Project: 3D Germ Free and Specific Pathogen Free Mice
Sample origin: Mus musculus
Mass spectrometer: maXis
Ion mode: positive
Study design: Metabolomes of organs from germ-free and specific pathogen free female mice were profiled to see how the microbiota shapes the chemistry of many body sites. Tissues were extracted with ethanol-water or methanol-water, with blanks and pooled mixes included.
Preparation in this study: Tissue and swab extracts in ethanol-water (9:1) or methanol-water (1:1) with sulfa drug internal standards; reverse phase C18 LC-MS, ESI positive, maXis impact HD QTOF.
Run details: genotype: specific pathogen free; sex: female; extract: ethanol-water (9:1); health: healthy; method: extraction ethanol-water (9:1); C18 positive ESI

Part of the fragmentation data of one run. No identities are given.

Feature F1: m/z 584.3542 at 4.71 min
147.0824 16
184.0735 100
185.0740 17
249.1492 15
284.0443 17
292.0805 19
298.8561 19
350.1550 20
410.4899 17
512.7937 16

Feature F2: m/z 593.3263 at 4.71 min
104.1100 15
123.0458 13
149.0999 14
184.0747 100
191.1048 13
205.1600 14
380.9987 14
410.1556 14
439.3660 15
516.0850 13

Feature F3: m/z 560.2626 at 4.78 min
184.0736 35
299.1068 10
338.2468 17
480.2676 13
481.3573 18
504.2113 10
516.1949 12
524.2360 17
558.2335 17
560.2612 100

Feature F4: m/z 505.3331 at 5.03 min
140.0691 27
179.1383 12
256.1443 13
263.1042 12
267.0169 15
273.1454 13
277.0291 14
279.9417 13
311.9413 14
505.3338 100

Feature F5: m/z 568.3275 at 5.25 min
86.0970 11
121.1039 8
125.0010 10
134.0112 8
184.0735 100
185.0763 24
315.0946 7
397.2310 7
452.2037 7
480.2215 11

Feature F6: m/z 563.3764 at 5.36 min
258.0821 14
285.9266 16
287.0234 14
316.0588 13
325.1239 17
403.2841 12
404.0229 14
457.3290 15
469.2404 15
563.3756 100

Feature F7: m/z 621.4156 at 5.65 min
147.1327 18
184.0706 15
190.1685 12
267.2049 11
272.8624 11
281.0165 14
381.3240 13
396.2568 12
529.2172 11
621.4165 100

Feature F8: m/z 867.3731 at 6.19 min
248.9170 4
311.3763 4
437.1891 6
438.1942 7
452.2906 5
453.1658 100
454.1700 24
455.1666 11
456.1689 8
475.0892 4

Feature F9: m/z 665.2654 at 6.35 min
119.0846 13
184.0740 18
221.1215 13
269.1226 15
286.9933 100
305.0009 19
328.0698 13
349.0955 14
501.1965 15
665.2646 31

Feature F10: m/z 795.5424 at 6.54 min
146.9787 16
184.0748 58
294.2826 17
385.2709 15
393.2677 20
488.1062 15
505.4378 20
507.2538 27
532.2485 15
795.5480 100

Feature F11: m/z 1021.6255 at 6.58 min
104.1075 6
184.0724 10
502.3344 7
520.3398 100
521.3417 26
542.3193 18
544.3361 18
567.3048 6
590.3246 6
835.9537 6

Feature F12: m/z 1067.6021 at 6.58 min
520.3391 33
542.3195 62
544.3398 100
545.3486 37
566.3153 35
568.3402 69
569.3409 42
590.3163 26
1063.6664 49
1064.6677 29
